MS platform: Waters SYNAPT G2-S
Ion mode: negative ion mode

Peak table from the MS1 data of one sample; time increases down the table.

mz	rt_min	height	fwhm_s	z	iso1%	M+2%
582.879	0.30	3.6e2	31	-	-	-
238.930	0.43	2.7e2	16	-	-	-
254.855	0.76	7.2e2	24	-	-	-
216.034	0.85	1.9e3	20	-	-	-
110.025	0.85	1.8e3	33	-	-	-
241.003	0.85	9.9e2	17	-	-	-
130.051	0.85	7.9e2	13	-	-	-
247.839	0.91	1.7e3	17	-	-	-
115.004	0.91	1.7e3	17	-	-	-
138.020	0.91	1.7e3	12	-	-	-
153.030	0.91	1.3e3	12	-	-	-
358.840	0.91	1.2e3	20	-	-	-
397.004	0.91	1.0e3	32	-	-	-
288.986	0.91	1.0e3	17	-	-	-
314.052	0.91	9.1e2	15	-	-	-
339.091	0.91	7.6e2	29	-	-	-
381.030	0.99	2.0e3	15	-	-	-
341.899	0.99	1.8e3	12	-	-	-
363.881	1.04	1.9e3	17	-	-	-
151.026	1.04	1.7e3	12	-	-	-
133.051	1.04	1.3e3	37	-	-	-
199.941	1.04	9.7e2	17	-	-	-
463.103	1.04	6.5e2	25	-	-	-
213.002	1.04	6.5e2	17	-	-	-
289.936	1.04	3.8e2	17	-	-	-
426.028	1.10	1.5e3	12	-	-	-
180.912	1.10	6.9e2	69	-	-	-
107.050	1.10	3.2e2	40	-	-	-
458.000	1.18	1.7e3	13	-	-	-
188.056	1.18	1.7e3	17	-	-	-
291.018	1.18	1.6e3	20	-	-	-
191.002	1.18	9.5e2	28	-	-	-
382.968	1.18	7.3e2	28	-	-	-
463.010	1.18	7.2e2	21	-	-	-
245.093	1.18	6.6e2	17	-	-	-
327.084	1.18	6.0e2	17	-	-	-
425.000	1.18	5.8e2	25	-	-	-
412.972	1.18	5.3e2	32	-	-	-
495.037	1.24	2.0e3	17	-	-	-
353.951	1.24	1.9e3	21	-	-	-
274.958	1.24	1.9e3	17	-	-	-
427.962	1.24	1.9e3	17	-	-	-
286.104	1.24	1.5e3	12	-	-	-
157.014	1.24	1.4e3	12	-	-	-
287.042	1.24	1.3e3	20	-	-	-
117.019	1.24	1.1e3	20	-	-	-
325.018	1.24	6.7e2	17	-	-	-
552.057	1.24	5.1e2	17	-	-	-
173.986	1.32	2.2e3	20	-	-	-
449.945	1.32	1.8e3	17	-	-	-
213.044	1.32	1.2e3	20	-	-	-
267.096	1.32	1.1e3	21	-	-	-
506.967	1.32	1.1e3	21	-	-	-
369.925	1.32	8.6e2	21	-	-	-
375.933	1.32	8.5e2	17	-	-	-
490.992	1.32	7.9e2	17	-	-	-
309.997	1.32	6.1e2	17	-	-	-
100.004	1.32	5.9e2	25	-	-	-
502.057	1.38	1.6e3	23	-	-	-
109.030	1.38	1.3e3	17	-	-	-
216.034	1.38	1.2e3	15	-	-	-
259.011	1.38	5.5e2	20	-	-	-
410.015	1.38	4.2e2	20	-	-	-
237.008	1.38	3.0e2	15	-	-	-
444.022	1.46	1.5e3	15	-	-	-
154.051	1.46	1.5e3	23	-	-	-
152.072	1.46	1.4e3	12	-	-	-
317.991	1.46	1.4e3	15	-	-	-
205.985	1.46	1.1e3	45	-	-	-
229.070	1.46	1.0e3	20	-	-	-
250.039	1.46	9.1e2	20	-	-	-
229.120	1.46	7.3e2	25	-	-	-
259.129	1.46	4.1e2	16	-	-	-
108.046	1.52	2.2e3	16	-	-	-
437.002	1.52	1.7e3	12	-	-	-
135.031	1.52	1.3e3	20	-	-	-
143.035	1.57	2.2e3	20	-	-	-
353.012	1.57	1.2e3	33	-	-	-
171.029	1.57	5.4e2	20	-	-	-
198.077	1.65	2.1e3	24	-	-	-
234.991	1.65	2.0e3	29	-	-	-
271.093	1.65	1.9e3	17	-	-	-
339.032	1.65	1.5e3	15	-	-	-
323.075	1.65	1.0e3	15	-	-	-
387.073	1.65	4.6e2	28	-	-	-
481.059	1.71	1.9e3	21	-	-	-
246.043	1.71	1.6e3	28	-	-	-
329.050	1.71	1.3e3	13	-	-	-
115.040	1.71	1.2e3	21	-	-	-
171.066	1.71	9.6e2	37	-	-	-
232.082	1.71	8.4e2	21	-	-	-
364.161	1.71	6.5e2	28	-	-	-
241.976	1.79	1.9e3	17	-	-	-
355.066	1.79	1.8e3	24	-	-	-
202.072	1.79	1.3e3	12	-	-	-
220.065	1.79	1.3e3	17	-	-	-
175.061	1.79	8.1e2	24	-	-	-
164.035	1.85	2.2e3	25	-	-	-
377.108	1.85	1.9e3	20	-	-	-
305.085	1.85	1.8e3	21	-	-	-
277.003	1.85	1.6e3	25	-	-	-
124.016	1.85	1.4e3	25	-	-	-
173.082	1.85	1.1e3	40	-	-	-
213.088	1.85	9.3e2	25	-	-	-
332.081	1.85	8.9e2	32	-	-	-
274.037	1.85	7.6e2	21	-	-	-
172.992	1.93	1.3e3	12	-	-	-
341.146	1.93	1.0e3	24	-	-	-
391.124	1.99	2.1e3	24	-	-	-
417.140	1.99	2.0e3	49	-	-	-
353.089	1.99	1.9e3	12	-	-	-
342.130	1.99	1.7e3	25	-	-	-
413.108	1.99	1.7e3	29	-	-	-
233.103	1.99	1.7e3	16	-	-	-
103.004	1.99	1.7e3	78	-	-	-
275.113	1.99	1.5e3	21	-	-	-
266.067	1.99	1.3e3	29	-	-	-
375.093	1.99	1.2e3	16	-	-	-
157.015	1.99	1.2e3	24	-	-	-
403.123	1.99	1.1e3	24	-	-	-
431.156	2.05	2.1e3	21	-	-	-
290.070	2.05	1.7e3	21	-	-	-
123.009	2.05	1.6e3	29	-	-	-
209.045	2.05	1.3e3	29	-	-	-
225.077	2.13	1.5e3	25	-	-	-
119.051	2.19	2.1e3	17	-	-	-
307.121	2.19	1.8e3	32	-	-	-
287.150	2.19	1.6e3	37	-	-	-
429.138	2.19	1.5e3	33	-	-	-
409.152	2.27	1.7e3	37	-	-	-
257.103	2.27	9.5e2	34	-	-	-
345.118	2.27	7.7e2	45	-	-	-
176.028	2.41	1.3e3	82	-	-	-
331.139	2.47	1.7e3	42	-	-	-
229.107	2.47	1.4e3	77	-	-	-
381.139	2.53	2.1e3	41	-	-	-
383.095	2.53	1.5e3	25	-	-	-
157.014	2.61	1.1e3	41	-	-	-
425.179	2.67	1.7e3	17	-	-	-
227.129	2.67	1.4e3	34	-	-	-
329.159	2.67	6.7e2	29	-	-	-
363.128	2.75	2.1e3	20	-	-	-
362.164	2.75	1.3e3	29	-	-	-
385.112	2.75	7.7e2	29	-	-	-
320.116	2.89	1.5e3	49	-	-	-
461.201	3.01	1.0e3	86	-	-	-
380.174	3.01	8.0e2	24	-	-	-
188.986	3.09	2.0e3	44	-	-	-
427.159	3.09	1.9e3	20	-	-	-
405.049	3.09	9.8e2	29	-	-	-
333.192	3.09	8.4e2	25	-	-	-
283.154	3.09	5.8e2	57	-	-	-
565.187	3.09	4.8e2	25	-	-	-
551.175	3.15	1.8e3	28	-	-	-
419.190	3.15	1.8e3	32	1	22	-
147.044	3.15	1.5e3	32	-	-	-
331.139	3.15	1.5e3	12	-	-	-
315.180	3.15	1.2e3	25	-	-	-
455.154	3.15	9.3e2	33	-	-	-
379.091	3.15	8.4e2	21	-	-	-
181.087	3.23	2.2e3	17	-	-	-
246.038	3.23	2.0e3	33	-	-	-
203.128	3.23	1.3e3	25	-	-	-
346.132	3.23	1.1e3	25	-	-	-
459.184	3.23	7.2e2	99	-	-	-
111.009	3.23	5.8e2	50	-	-	-
185.118	3.29	2.2e3	37	-	-	-
405.119	3.29	2.1e3	33	-	-	-
389.141	3.29	1.7e3	25	-	-	-
461.156	3.29	1.6e3	42	-	-	-
233.043	3.29	1.5e3	32	-	-	-
465.097	3.29	9.2e2	17	-	-	-
303.054	3.37	1.8e3	12	-	-	-
489.193	3.37	1.8e3	20	-	-	-
255.123	3.37	1.4e3	25	-	-	-
369.118	3.37	8.8e2	33	-	-	-
307.115	3.37	7.1e2	25	-	-	-
433.168	3.37	4.5e2	37	-	-	-
267.085	3.37	4.3e2	28	-	-	-
331.178	3.37	3.4e2	45	-	-	-
391.162	3.37	3.2e2	25	-	-	-
497.197	3.43	1.6e3	37	-	-	-
451.121	3.43	1.2e3	32	-	-	-
199.134	3.43	1.1e3	41	-	-	-
318.136	3.43	1.0e3	32	-	-	-
483.146	3.43	9.1e2	40	-	-	-
317.160	3.43	6.9e2	28	-	-	-
283.117	3.48	1.9e3	15	-	-	-
521.161	3.48	1.6e3	25	-	-	-
689.258	3.48	1.5e3	20	-	-	-
407.190	3.48	1.5e3	15	-	-	-
313.165	3.48	1.4e3	28	-	-	-
128.035	3.48	8.6e2	28	-	-	-
395.095	3.48	5.5e2	28	-	-	-
179.071	3.56	1.7e3	28	-	-	-
493.168	3.56	1.1e3	12	-	-	-
359.170	3.56	3.8e2	24	-	-	-
217.048	3.62	1.2e3	28	-	-	-
285.170	3.62	9.8e2	50	-	-	-
506.221	3.62	6.0e2	28	-	-	-
444.195	3.62	4.8e2	32	-	-	-
517.158	3.62	4.6e2	20	-	-	-
441.139	3.62	3.9e2	37	-	-	-
403.231	3.62	2.8e2	25	-	-	-
415.158	3.70	1.7e3	25	-	-	-
446.200	3.70	1.2e3	37	-	-	-
171.102	3.76	1.9e3	24	-	-	-
547.099	3.76	1.2e3	25	-	-	-
235.098	3.76	8.3e2	15	-	-	-
463.086	3.76	6.1e2	65	-	-	-
497.104	3.84	1.8e3	28	-	-	-
305.099	3.84	1.4e3	37	-	-	-
467.152	3.84	1.2e3	33	-	-	-
407.137	3.84	9.4e2	17	-	-	-
515.210	3.84	8.2e2	57	-	-	-
297.132	3.84	7.7e2	33	-	-	-
411.165	3.84	5.6e2	24	-	-	-
261.043	3.90	2.0e3	15	-	-	-
289.164	3.90	1.7e3	15	-	-	-
441.176	3.90	1.5e3	32	-	-	-
181.086	3.90	1.2e3	32	-	-	-
311.148	3.90	7.3e2	33	-	-	-
391.140	3.90	4.5e2	28	-	-	-
406.180	3.90	3.8e2	25	-	-	-
201.022	3.96	2.1e3	15	-	-	-
293.102	3.96	1.5e3	17	-	-	-
431.150	3.96	1.4e3	17	-	-	-
291.126	3.96	1.2e3	28	-	-	-
483.183	3.96	1.1e3	40	-	-	-
443.174	3.96	4.1e2	20	-	-	-
137.061	4.04	1.8e3	13	-	-	-
457.204	4.04	1.7e3	17	-	-	-
316.121	4.04	1.5e3	48	-	-	-
194.038	4.04	5.1e2	28	-	-	-
503.244	4.04	3.5e2	40	-	-	-
287.149	4.10	2.1e3	17	-	-	-
322.132	4.10	1.6e3	17	-	-	-
309.132	4.10	1.3e3	37	-	-	-
449.100	4.10	8.1e2	17	-	-	-
348.147	4.10	7.3e2	17	-	-	-
397.149	4.17	1.8e3	20	-	-	-
453.136	4.17	1.8e3	33	-	-	-
421.111	4.17	1.7e3	23	-	-	-
562.191	4.17	7.5e2	23	-	-	-
349.185	4.17	7.5e2	37	-	-	-
355.139	4.17	6.0e2	53	-	-	-
489.100	4.17	4.4e2	37	-	-	-
316.946	4.17	4.3e2	48	-	-	-
287.186	4.17	3.0e2	32	-	-	-
277.066	4.23	2.0e3	17	-	-	-
491.150	4.23	1.8e3	20	-	-	-
471.146	4.23	6.4e2	44	-	-	-
482.244	4.23	5.1e2	20	-	-	-
607.237	4.23	4.3e2	32	-	-	-
317.196	4.23	3.3e2	85	-	-	-
443.153	4.31	2.0e3	24	-	-	-
495.184	4.31	1.0e3	28	-	-	-
169.087	4.31	7.7e2	24	-	-	-
429.136	4.37	2.1e3	20	-	-	-
479.187	4.37	8.8e2	28	-	-	-
549.232	4.37	6.2e2	28	-	-	-
364.048	4.43	1.3e3	12	-	-	-
575.194	4.43	1.3e3	12	-	-	-
441.137	4.43	1.2e3	28	-	-	-
477.175	4.43	1.1e3	20	-	-	-
281.101	4.43	9.0e2	24	-	-	-
313.166	4.43	4.8e2	33	-	-	-
329.105	4.43	3.7e2	25	-	-	-
335.148	4.43	2.7e2	37	-	-	-
411.126	4.51	2.2e3	33	-	-	-
481.242	4.51	1.8e3	37	-	-	-
339.141	4.51	8.3e2	25	-	-	-
259.117	4.51	7.3e2	20	-	-	-
415.195	4.51	5.5e2	52	-	-	-
253.144	4.51	4.7e2	50	-	-	-
733.239	4.51	4.5e2	40	-	-	-
213.114	4.51	4.4e2	32	-	-	-
775.371	4.57	1.3e3	24	-	-	-
430.214	4.57	1.2e3	60	-	-	-
491.211	4.57	1.2e3	32	-	-	-
320.152	4.57	8.2e2	28	-	-	-
356.115	4.57	5.6e2	45	-	-	-
199.133	4.57	4.7e2	24	-	-	-
361.185	4.65	2.1e3	25	-	-	-
285.079	4.65	2.0e3	17	-	-	-
277.164	4.65	1.5e3	25	-	-	-
334.133	4.65	1.5e3	17	-	-	-
446.207	4.65	7.2e2	40	-	-	-
393.156	4.65	5.1e2	40	-	-	-
501.229	4.65	4.3e2	60	-	-	-
447.126	4.71	2.2e3	33	-	-	-
231.124	4.71	2.0e3	17	-	-	-
495.144	4.71	2.0e3	28	-	-	-
285.170	4.71	1.3e3	20	-	-	-
497.236	4.71	7.7e2	23	-	-	-
435.223	4.71	4.3e2	24	-	-	-
259.181	4.78	2.0e3	20	-	-	-
273.170	4.78	1.2e3	20	-	-	-
383.134	4.84	2.2e3	23	-	-	-
617.104	4.84	1.8e3	17	-	-	-
201.113	4.84	1.7e3	25	-	-	-
475.112	4.84	1.6e3	28	-	-	-
485.072	4.84	1.0e3	17	-	-	-
405.111	4.84	9.0e2	20	-	-	-
512.058	4.84	9.0e2	25	-	-	-
263.005	4.84	7.8e2	15	-	-	-
314.141	4.84	7.4e2	20	-	-	-
487.083	4.84	5.4e2	23	-	-	-
393.238	4.90	1.8e3	28	-	-	-
293.103	4.90	9.6e2	15	-	-	-
475.202	4.90	8.9e2	15	-	-	-
580.044	4.90	7.1e2	20	-	-	-
267.159	4.90	6.0e2	20	-	-	-
685.089	4.90	5.7e2	32	-	-	-
194.905	4.90	2.7e2	25	-	-	-
221.079	4.98	1.7e3	16	-	-	-
137.097	4.98	1.3e3	28	-	-	-
181.087	4.98	8.5e2	23	-	-	-
146.961	4.98	7.1e2	157	-	-	-
289.885	4.98	5.8e2	125	-	-	-
359.171	4.98	4.0e2	61	-	-	-
246.037	4.98	3.6e2	40	-	-	-
483.184	4.98	3.3e2	21	-	-	-
339.866	4.98	2.8e2	81	-	-	-
161.925	4.98	2.8e2	40	-	-	-
333.192	4.98	2.2e2	28	-	-	-
377.084	5.04	1.3e3	28	-	-	-
225.113	5.04	1.3e3	21	-	-	-
211.134	5.04	8.4e2	32	-	-	-
316.947	5.04	7.8e2	76	-	-	-
186.930	5.04	5.2e2	40	-	-	-
378.917	5.04	4.0e2	65	-	-	-
317.879	5.04	3.9e2	36	-	-	-
486.079	5.04	2.9e2	53	-	-	-
521.157	5.04	2.2e2	36	-	-	-
149.061	5.12	1.7e3	13	-	-	-
447.185	5.12	1.3e3	20	-	-	-
473.162	5.12	4.2e2	23	-	-	-
491.153	5.12	3.4e2	32	-	-	-
217.017	5.18	9.9e2	25	-	-	-
279.123	5.18	5.8e2	20	-	-	-
388.046	5.18	5.6e2	20	-	-	-
515.211	5.18	3.6e2	33	-	-	-
257.139	5.18	2.1e2	20	-	-	-
239.902	5.25	1.7e3	88	-	-	-
403.159	5.25	1.6e3	20	-	-	-
272.096	5.25	1.3e3	12	-	-	-
301.071	5.25	9.9e2	28	-	-	-
239.092	5.25	6.5e2	20	-	-	-
371.899	5.25	4.2e2	28	-	-	-
146.938	5.25	2.3e2	23	-	-	-
429.137	5.31	1.4e3	32	-	-	-
195.913	5.31	8.9e2	90	-	-	-
297.136	5.31	8.2e2	20	-	-	-
321.181	5.31	6.4e2	43	-	-	-
316.949	5.31	5.7e2	25	-	-	-
388.166	5.31	5.6e2	48	-	-	-
166.088	5.31	2.4e2	32	-	-	-
145.931	5.37	2.2e3	141	-	-	-
507.147	5.37	1.5e3	12	-	-	-
205.087	5.37	1.2e3	23	-	-	-
197.082	5.37	9.8e2	40	-	-	-
101.941	5.37	9.2e2	97	-	-	-
151.924	5.37	7.5e2	65	-	-	-
242.943	5.37	6.7e2	113	-	-	-
441.174	5.37	5.9e2	20	-	-	-
254.918	5.37	5.2e2	25	-	-	-
397.859	5.37	4.5e2	32	-	-	-
207.931	5.37	4.2e2	72	-	-	-
452.922	5.37	3.8e2	43	-	-	-
471.147	5.37	3.3e2	20	-	-	-
407.849	5.37	3.2e2	48	-	-	-
271.874	5.37	2.6e2	41	-	-	-
352.852	5.37	2.2e2	32	-	-	-
451.157	5.45	1.6e3	13	-	-	-
427.158	5.45	1.5e3	16	-	-	-
248.960	5.45	1.5e3	56	-	-	-
130.966	5.45	1.5e3	154	-	-	-
235.926	5.45	1.5e3	65	-	-	-
180.973	5.45	1.1e3	28	-	-	-
612.253	5.45	1.0e3	20	1	43	-
341.158	5.45	8.1e2	60	-	-	-
273.043	5.45	6.4e2	28	-	-	-
194.905	5.45	3.5e2	25	-	-	-
243.879	5.51	4.7e2	137	-	-	-
384.935	5.51	4.7e2	65	-	-	-
310.931	5.51	4.2e2	65	-	-	-
274.111	5.59	1.4e3	28	-	-	-
209.095	5.59	7.8e2	21	-	-	-
361.185	5.59	6.3e2	57	-	-	-
497.129	5.59	5.9e2	25	-	-	-
289.105	5.59	4.5e2	16	-	-	-
157.013	5.64	3.1e2	32	-	-	-
313.109	5.72	6.5e2	35	-	-	-
451.158	5.78	2.2e3	20	-	-	-
453.138	5.84	1.8e3	29	-	-	-
483.145	5.84	1.6e3	15	-	-	-
343.139	5.84	7.3e2	17	-	-	-
389.149	5.84	7.2e2	37	-	-	-
291.124	5.84	5.5e2	33	-	-	-
